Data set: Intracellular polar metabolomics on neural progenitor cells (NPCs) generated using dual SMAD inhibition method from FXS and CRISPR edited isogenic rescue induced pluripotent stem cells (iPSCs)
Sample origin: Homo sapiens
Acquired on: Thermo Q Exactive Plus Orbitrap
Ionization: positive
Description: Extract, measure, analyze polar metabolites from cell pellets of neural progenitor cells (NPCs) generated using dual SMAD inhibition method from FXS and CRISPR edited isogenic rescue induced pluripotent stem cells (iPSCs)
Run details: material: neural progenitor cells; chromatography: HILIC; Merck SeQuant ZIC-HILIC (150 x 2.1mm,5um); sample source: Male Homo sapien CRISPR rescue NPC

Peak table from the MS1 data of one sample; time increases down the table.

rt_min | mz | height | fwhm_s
6.45 | 136.021 | 1.3e5 | 130
6.45 | 196.064 | 1.3e5 | 14
6.45 | 284.196 | 1.1e5 | 21
6.45 | 298.161 | 1.1e5 | 7
6.45 | 238.086 | 1.0e5 | 17
6.45 | 288.203 | 9.8e4 | 17
6.45 | 105.074 | 9.6e4 | 102
6.45 | 183.079 | 9.0e4 | 29
6.45 | 221.074 | 9.0e4 | 19
6.45 | 226.107 | 8.5e4 | 29
6.45 | 147.076 | 7.8e4 | 19
6.45 | 106.053 | 6.1e4 | 16
6.45 | 261.030 | 5.3e4 | 11
6.47 | 112.087 | 5.6e5 | 66
6.47 | 89.108 | 3.4e5 | 82
6.47 | 130.123 | 2.5e5 | 82
6.47 | 188.054 | 2.3e5 | 17
6.47 | 190.097 | 1.3e5 | 79
6.47 | 179.081 | 1.3e5 | 29
6.47 | 220.133 | 7.9e4 | 43
6.47 | 183.160 | 7.5e4 | 22
6.47 | 116.118 | 7.1e4 | 36
6.47 | 213.160 | 6.9e4 | 9
6.47 | 147.055 | 6.3e4 | 33
6.47 | 222.116 | 6.2e4 | 14
6.47 | 115.050 | 5.7e4 | 19
6.47 | 101.116 | 5.4e4 | 13
6.47 | 174.124 | 5.1e4 | 11
6.50 | 146.081 | 6.8e5 | 23
6.50 | 143.081 | 2.8e5 | 82
6.50 | 222.108 | 2.3e5 | 13
6.50 | 210.124 | 1.1e5 | 76
6.50 | 257.124 | 9.8e4 | 16
6.50 | 212.105 | 9.6e4 | 11
6.50 | 222.123 | 8.8e4 | 63
6.50 | 253.147 | 7.1e4 | 10
6.50 | 248.113 | 6.8e4 | 36
6.52 | 223.074 | 9.7e4 | 26
6.52 | 166.064 | 7.4e4 | 37
6.52 | 248.233 | 7.4e4 | 10
6.52 | 154.053 | 5.9e4 | 27
6.54 | 169.097 | 2.9e5 | 74
6.54 | 310.176 | 1.2e5 | 27
6.54 | 279.093 | 1.2e5 | 72
6.54 | 207.017 | 5.8e4 | 9
6.57 | 152.057 | 6.1e5 | 32
6.57 | 102.092 | 3.6e5 | 57
6.57 | 284.098 | 3.1e5 | 13
6.57 | 124.041 | 1.9e5 | 47
6.57 | 203.102 | 1.0e5 | 24
6.57 | 520.508 | 7.6e4 | 16
6.57 | 106.100 | 7.0e4 | 11
6.57 | 163.144 | 6.2e4 | 7
6.59 | 158.165 | 1.0e5 | 52
6.59 | 161.128 | 8.5e4 | 44
6.61 | 306.080 | 6.4e5 | 16
6.61 | 378.132 | 2.4e5 | 11
6.61 | 116.062 | 2.0e5 | 7
6.61 | 101.071 | 1.5e5 | 87
6.61 | 127.106 | 1.2e5 | 46
6.61 | 96.064 | 8.4e4 | 49
6.61 | 155.137 | 7.7e4 | 26
6.61 | 87.056 | 7.1e4 | 16
6.61 | 248.169 | 5.4e4 | 13
6.64 | 116.057 | 3.1e5 | 14
6.64 | 116.081 | 2.9e5 | 16
6.64 | 116.030 | 2.8e5 | 6
6.64 | 118.123 | 2.5e5 | 7
6.64 | 223.165 | 2.2e5 | 52
6.64 | 150.077 | 1.9e5 | 16
6.64 | 247.106 | 1.5e5 | 73
6.64 | 118.134 | 1.3e5 | 77
6.64 | 322.054 | 1.2e5 | 14
6.64 | 94.045 | 8.4e4 | 14
6.64 | 209.149 | 8.2e4 | 32
6.64 | 356.094 | 8.0e4 | 10
6.64 | 103.123 | 7.6e4 | 47
6.66 | 116.110 | 2.5e5 | 13
6.66 | 179.118 | 1.6e5 | 99
6.66 | 182.092 | 1.6e5 | 19
6.66 | 187.144 | 1.4e5 | 17
6.66 | 174.102 | 8.9e4 | 20
6.66 | 112.040 | 8.9e4 | 110
6.66 | 112.112 | 8.4e4 | 89
6.69 | 91.055 | 3.3e5 | 13
6.69 | 368.166 | 3.2e5 | 9
6.69 | 220.093 | 2.4e5 | 13
6.69 | 98.060 | 2.2e5 | 26
6.69 | 354.169 | 2.0e5 | 14
6.69 | 294.130 | 1.3e5 | 7
6.69 | 169.133 | 9.1e4 | 34
6.69 | 140.107 | 7.0e4 | 11
6.71 | 180.102 | 4.9e5 | 19
6.71 | 144.113 | 3.8e5 | 83
6.71 | 160.034 | 2.8e5 | 14
6.71 | 198.112 | 2.3e5 | 21
6.71 | 140.068 | 2.2e5 | 16
6.71 | 125.107 | 1.7e5 | 104
6.71 | 71.063 | 1.7e5 | 10
6.71 | 310.107 | 1.3e5 | 7
6.71 | 155.154 | 1.2e5 | 76
6.71 | 390.148 | 1.0e5 | 6
6.71 | 148.087 | 9.9e4 | 23
6.71 | 164.070 | 8.5e4 | 30
6.71 | 365.105 | 8.4e4 | 21
6.71 | 245.149 | 6.8e4 | 11
6.71 | 223.154 | 6.8e4 | 39
6.73 | 157.097 | 7.5e5 | 21
6.73 | 126.091 | 2.3e5 | 16
6.73 | 283.132 | 2.3e5 | 11
6.73 | 327.158 | 2.1e5 | 13
6.73 | 225.144 | 1.6e5 | 54
6.73 | 224.091 | 1.2e5 | 14
6.73 | 208.133 | 1.1e5 | 26
6.73 | 278.247 | 9.4e4 | 69
6.73 | 82.066 | 9.2e4 | 27
6.73 | 119.086 | 9.2e4 | 117
6.73 | 228.134 | 8.8e4 | 21
6.73 | 196.097 | 7.3e4 | 44
6.73 | 206.081 | 6.8e4 | 26
6.73 | 166.046 | 6.6e4 | 34
6.76 | 198.089 | 5.4e5 | 11
6.76 | 116.112 | 2.4e5 | 16
6.76 | 252.048 | 2.1e5 | 26
6.76 | 79.042 | 1.8e5 | 27
6.76 | 182.129 | 1.8e5 | 41
6.76 | 247.128 | 1.3e5 | 34
6.76 | 434.176 | 1.1e5 | 10
6.76 | 204.179 | 9.4e4 | 36
6.76 | 213.171 | 6.1e4 | 11
6.78 | 241.154 | 8.3e5 | 13
6.78 | 119.049 | 8.1e5 | 14
6.78 | 116.063 | 5.9e5 | 10
6.78 | 116.079 | 4.5e5 | 14
6.78 | 194.085 | 4.2e5 | 74
6.78 | 255.155 | 3.1e5 | 24
6.78 | 251.054 | 1.9e5 | 26
6.78 | 126.074 | 1.8e5 | 87
6.78 | 268.186 | 1.4e5 | 26
6.78 | 142.086 | 1.3e5 | 72
6.78 | 128.090 | 1.3e5 | 79
6.78 | 206.102 | 1.3e5 | 26
6.78 | 248.233 | 1.0e5 | 40
6.78 | 200.058 | 8.3e4 | 14
6.78 | 370.163 | 7.4e4 | 11
6.78 | 175.086 | 7.3e4 | 64
6.80 | 91.055 | 6.8e5 | 14
6.80 | 95.049 | 3.0e5 | 13
6.80 | 226.045 | 2.1e5 | 17
6.80 | 191.186 | 1.6e5 | 67
6.80 | 264.191 | 1.2e5 | 49
6.80 | 158.117 | 1.2e5 | 26
6.80 | 140.126 | 9.1e4 | 43
6.80 | 192.138 | 8.4e4 | 17
6.80 | 208.097 | 8.0e4 | 29
6.80 | 196.108 | 6.8e4 | 14
6.80 | 157.170 | 5.9e4 | 13
6.83 | 147.044 | 6.6e5 | 14
6.83 | 84.081 | 2.9e5 | 106
6.83 | 156.113 | 2.0e5 | 96
6.83 | 189.160 | 1.2e5 | 44
6.83 | 137.082 | 1.1e5 | 66
6.83 | 223.107 | 1.0e5 | 69
6.83 | 116.090 | 9.3e4 | 21
6.83 | 178.086 | 8.8e4 | 27
6.83 | 168.102 | 6.7e4 | 16
6.85 | 114.103 | 4.2e5 | 90
6.85 | 240.095 | 4.0e5 | 19
6.85 | 139.087 | 3.1e5 | 109
6.85 | 118.065 | 2.6e5 | 20
6.85 | 216.123 | 1.0e5 | 16
6.85 | 185.165 | 8.9e4 | 41
6.85 | 157.045 | 8.1e4 | 73
6.85 | 120.052 | 7.8e4 | 13
6.88 | 87.044 | 5.1e5 | 6
6.88 | 121.065 | 2.0e5 | 21
6.88 | 161.165 | 1.6e5 | 119
6.88 | 193.155 | 1.4e5 | 100
6.88 | 252.191 | 1.1e5 | 74
6.88 | 143.118 | 9.6e4 | 44
6.88 | 161.128 | 8.2e4 | 21
6.88 | 286.103 | 8.1e4 | 11
6.90 | 145.133 | 7.1e5 | 107
6.90 | 154.134 | 5.8e5 | 97
6.90 | 128.118 | 3.6e5 | 92
6.90 | 139.106 | 3.1e5 | 62
6.90 | 141.051 | 2.2e5 | 93
6.90 | 179.154 | 2.1e5 | 17
6.90 | 288.203 | 1.9e5 | 21
6.90 | 119.118 | 1.8e5 | 59
6.90 | 124.076 | 1.4e5 | 137
6.90 | 105.122 | 1.4e5 | 59
6.90 | 246.112 | 1.3e5 | 19
6.90 | 228.102 | 1.2e5 | 16
6.90 | 185.128 | 1.1e5 | 74
6.90 | 156.149 | 1.0e5 | 92
6.90 | 365.157 | 8.8e4 | 11
6.90 | 321.131 | 8.6e4 | 39
6.90 | 188.176 | 8.3e4 | 37
6.90 | 210.112 | 8.2e4 | 106
6.90 | 208.108 | 8.1e4 | 72
6.90 | 184.108 | 7.8e4 | 24
6.90 | 205.097 | 6.6e4 | 10
6.92 | 132.149 | 1.9e5 | 74
6.92 | 178.133 | 1.7e5 | 53
6.92 | 277.082 | 1.3e5 | 19
6.92 | 150.112 | 8.9e4 | 53
6.92 | 128.126 | 8.5e4 | 11
6.92 | 261.144 | 7.1e4 | 14
6.92 | 130.134 | 6.3e4 | 7
6.95 | 218.113 | 5.7e5 | 17
6.95 | 229.154 | 4.8e5 | 13
6.95 | 158.129 | 3.2e5 | 83
6.95 | 255.101 | 2.9e5 | 13
6.95 | 239.248 | 7.8e4 | 34
6.95 | 207.017 | 6.8e4 | 26
6.97 | 128.954 | 1.1e5 | 16
6.97 | 124.044 | 9.1e4 | 33
6.97 | 158.165 | 7.3e4 | 33
6.97 | 248.112 | 7.1e4 | 30
6.97 | 91.095 | 6.7e4 | 46
6.97 | 163.144 | 6.2e4 | 17
7.02 | 123.085 | 5.6e5 | 71
7.02 | 146.110 | 4.4e5 | 14
7.02 | 91.029 | 2.1e5 | 151
7.02 | 98.097 | 2.0e5 | 106
7.02 | 116.143 | 9.8e4 | 36
7.02 | 220.133 | 8.4e4 | 7
7.02 | 103.123 | 8.4e4 | 31
7.02 | 175.108 | 8.4e4 | 16
7.02 | 156.991 | 8.1e4 | 17
7.02 | 106.053 | 6.3e4 | 14
7.04 | 343.233 | 2.3e5 | 14
7.04 | 106.100 | 1.1e5 | 29
7.04 | 166.064 | 9.8e4 | 39
7.04 | 160.181 | 7.0e4 | 43
7.07 | 102.128 | 6.3e5 | 57
7.07 | 118.082 | 1.5e5 | 44
7.07 | 380.148 | 1.5e5 | 13
7.07 | 166.046 | 9.8e4 | 37
7.07 | 200.058 | 9.2e4 | 9
7.07 | 214.126 | 8.6e4 | 40
7.07 | 350.101 | 7.3e4 | 9
7.07 | 89.049 | 7.1e4 | 10
7.07 | 196.096 | 6.0e4 | 11
7.09 | 164.067 | 5.3e5 | 93
7.09 | 88.048 | 4.4e5 | 16
7.09 | 371.112 | 1.7e5 | 16
7.09 | 82.014 | 1.4e5 | 101
7.09 | 182.165 | 1.4e5 | 96
7.09 | 129.139 | 1.3e5 | 89
7.09 | 130.106 | 1.2e5 | 41
7.09 | 239.160 | 1.1e5 | 70
7.09 | 201.160 | 5.3e4 | 21
7.09 | 157.170 | 5.0e4 | 9
7.11 | 139.018 | 5.7e5 | 92
7.11 | 163.109 | 2.9e5 | 14
7.11 | 263.196 | 2.6e5 | 16
7.11 | 103.039 | 1.4e5 | 16
7.11 | 87.056 | 7.8e4 | 27
7.11 | 189.113 | 7.2e4 | 21
7.11 | 85.029 | 7.0e4 | 11
7.11 | 72.045 | 6.6e4 | 50
7.11 | 75.057 | 5.8e4 | 13
7.14 | 146.113 | 4.5e5 | 16
7.14 | 162.107 | 4.2e5 | 13
7.14 | 810.132 | 3.3e5 | 14
7.14 | 162.103 | 3.0e5 | 14
7.14 | 162.123 | 1.7e5 | 11
7.14 | 163.098 | 6.7e4 | 31
7.16 | 106.106 | 4.2e5 | 33
7.16 | 203.052 | 1.6e5 | 10
7.16 | 274.187 | 1.6e5 | 13
7.16 | 200.068 | 1.4e5 | 17
7.16 | 165.051 | 1.4e5 | 13
7.16 | 151.096 | 1.1e5 | 63
7.16 | 314.084 | 9.3e4 | 7
7.16 | 119.060 | 7.5e4 | 21
7.16 | 183.149 | 7.1e4 | 16
7.19 | 97.992 | 3.1e5 | 94
7.19 | 385.128 | 3.0e5 | 17
7.19 | 356.094 | 2.6e5 | 10
7.19 | 294.202 | 1.6e5 | 39
7.19 | 146.098 | 1.0e5 | 13
7.19 | 131.082 | 1.0e5 | 104
7.19 | 183.079 | 1.0e5 | 17
7.19 | 194.097 | 7.4e4 | 21
7.19 | 117.139 | 7.1e4 | 27
7.19 | 170.092 | 6.2e4 | 11
7.21 | 125.038 | 2.8e5 | 84
7.21 | 276.066 | 1.9e5 | 11
7.21 | 416.373 | 1.3e5 | 33
7.21 | 188.035 | 8.7e4 | 9
7.23 | 146.129 | 1.5e5 | 21
7.23 | 274.092 | 1.2e5 | 11
7.23 | 247.128 | 1.0e5 | 23
7.23 | 168.149 | 9.4e4 | 27
7.23 | 283.122 | 7.4e4 | 36
7.23 | 89.072 | 7.0e4 | 11
7.26 | 261.126 | 7.0e5 | 16
7.26 | 166.053 | 5.8e5 | 11
7.26 | 150.128 | 1.5e5 | 23
7.26 | 101.017 | 1.5e5 | 17
7.26 | 244.129 | 1.4e5 | 16
7.26 | 118.083 | 1.2e5 | 23
7.26 | 146.101 | 1.0e5 | 16
7.26 | 161.128 | 7.0e4 | 16
7.26 | 71.061 | 5.8e4 | 14
7.28 | 118.123 | 4.6e5 | 11
7.28 | 284.197 | 1.8e5 | 14
7.28 | 152.082 | 9.0e4 | 36
7.28 | 137.107 | 6.1e4 | 11
7.31 | 197.128 | 2.5e5 | 24
7.31 | 340.099 | 1.1e5 | 11
7.31 | 339.264 | 7.7e4 | 11
7.31 | 182.085 | 7.4e4 | 17
7.31 | 136.097 | 7.3e4 | 34
7.31 | 205.097 | 6.7e4 | 30
7.31 | 192.138 | 6.4e4 | 23
7.31 | 196.116 | 5.5e4 | 14
7.33 | 203.102 | 1.9e5 | 16
7.33 | 380.112 | 1.6e5 | 13
7.33 | 428.275 | 1.6e5 | 14
7.33 | 474.292 | 7.2e4 | 9
7.33 | 425.170 | 6.6e4 | 7
7.35 | 269.039 | 4.1e5 | 10
7.35 | 101.108 | 2.6e5 | 94
7.35 | 202.180 | 2.5e5 | 106
7.35 | 402.144 | 2.5e5 | 19
7.35 | 98.984 | 2.3e5 | 13
7.35 | 173.021 | 2.0e5 | 10
7.35 | 291.021 | 1.7e5 | 10
7.35 | 167.118 | 1.5e5 | 43
7.35 | 316.190 | 1.4e5 | 11
7.35 | 325.034 | 1.1e5 | 7
7.35 | 222.123 | 7.8e4 | 24
7.35 | 220.133 | 7.5e4 | 37
7.35 | 230.102 | 6.8e4 | 46
7.35 | 224.113 | 6.7e4 | 23
7.35 | 228.134 | 6.2e4 | 23
7.35 | 280.186 | 6.1e4 | 7
7.38 | 276.195 | 8.3e5 | 46
7.38 | 252.144 | 7.5e5 | 150
7.38 | 344.091 | 6.9e5 | 9
7.38 | 122.027 | 2.6e5 | 10
7.38 | 127.050 | 2.5e5 | 9
7.38 | 141.006 | 1.4e5 | 31
7.38 | 193.133 | 1.2e5 | 44
7.38 | 343.200 | 9.5e4 | 17
7.38 | 426.998 | 9.4e4 | 7
7.38 | 279.118 | 9.1e4 | 13
7.38 | 430.991 | 8.3e4 | 7
7.38 | 760.584 | 7.9e4 | 14
7.38 | 221.092 | 6.6e4 | 13
7.38 | 154.072 | 5.9e4 | 19
7.38 | 184.097 | 5.6e4 | 24
7.38 | 198.112 | 5.1e4 | 20
7.40 | 167.154 | 2.1e5 | 74
7.40 | 428.994 | 1.3e5 | 6
7.40 | 240.142 | 8.5e4 | 24
7.40 | 218.129 | 8.4e4 | 17
7.40 | 429.207 | 7.7e4 | 9
7.40 | 116.144 | 7.6e4 | 14
7.40 | 313.175 | 6.8e4 | 27
7.42 | 168.077 | 3.7e5 | 10
7.42 | 254.069 | 1.5e5 | 14
7.42 | 222.116 | 1.3e5 | 37
7.42 | 384.150 | 9.8e4 | 13
7.42 | 227.102 | 9.3e4 | 39
7.42 | 330.129 | 8.0e4 | 6
7.42 | 222.097 | 7.9e4 | 10
7.42 | 380.166 | 7.6e4 | 6
7.42 | 128.143 | 5.4e4 | 21
7.42 | 94.045 | 5.4e4 | 19
7.45 | 401.158 | 2.3e5 | 23
7.45 | 138.055 | 1.5e5 | 36
7.45 | 241.032 | 1.2e5 | 20
7.45 | 80.948 | 9.4e4 | 30
7.45 | 117.066 | 8.9e4 | 14
7.47 | 200.007 | 1.0e5 | 23
7.47 | 241.101 | 8.9e4 | 17
7.47 | 350.101 | 4.6e4 | 9
7.47 | 471.292 | 4.1e4 | 7
7.50 | 262.128 | 4.4e5 | 11
7.50 | 158.154 | 3.3e5 | 30
7.50 | 91.055 | 2.6e5 | 14
7.50 | 213.094 | 2.0e5 | 24
7.50 | 287.060 | 1.7e5 | 10
7.50 | 304.086 | 1.6e5 | 13
7.50 | 282.118 | 1.4e5 | 19
7.50 | 264.108 | 1.1e5 | 14
7.50 | 82.066 | 6.6e4 | 19
7.50 | 355.234 | 5.1e4 | 7
7.52 | 156.984 | 3.6e5 | 24
7.52 | 236.150 | 2.3e5 | 14
7.52 | 111.044 | 1.7e5 | 19
7.52 | 83.050 | 1.2e5 | 16
7.52 | 268.117 | 6.6e4 | 19
7.54 | 322.106 | 3.6e5 | 10
7.54 | 183.086 | 3.2e5 | 14
